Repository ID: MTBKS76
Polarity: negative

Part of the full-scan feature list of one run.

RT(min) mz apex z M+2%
27.06 539.176 2.4e3 - -
27.06 1158.395 2.0e3 - -
27.06 727.248 1.8e3 - -
27.06 1063.297 1.5e3 - -
27.06 271.068 1.5e3 - -
27.06 691.158 1.4e3 - -
27.06 433.209 1.4e3 - -
27.10 447.152 3.8e3 - -
27.10 302.234 2.5e3 - -
27.10 491.178 1.8e3 - -
27.10 473.165 1.6e3 - -
27.19 378.186 1.6e3 - -
27.19 457.202 1.3e3 - -
27.24 1110.540 6.4e3 1 -
27.24 471.180 1.9e3 - -
27.29 417.094 2.7e3 - -
27.33 427.123 1.3e4 1 -
27.33 405.141 7.5e3 1 -
27.33 579.106 7.2e3 1 65
27.33 474.247 6.1e3 1 -
27.33 395.112 4.7e3 1 14
27.33 601.088 3.3e3 1 53
27.33 179.568 3.1e3 - -
27.33 495.111 3.0e3 - -
27.33 708.247 2.9e3 1 -
27.33 441.199 2.8e3 - -
27.33 489.094 2.4e3 - -
27.33 719.279 2.4e3 - -
27.33 119.712 1.3e3 - -
27.37 345.156 3.3e3 - -
27.37 291.145 2.7e3 - -
27.37 335.135 1.8e3 - -
27.47 302.234 3.6e3 - -
27.47 623.200 2.4e3 - -
27.51 449.167 3.2e3 - -
27.56 567.210 2.9e3 1 -
27.60 160.957 4.1e3 - -
27.60 367.104 3.6e3 - -
27.60 691.336 1.5e3 - -
27.60 449.204 1.2e3 - -
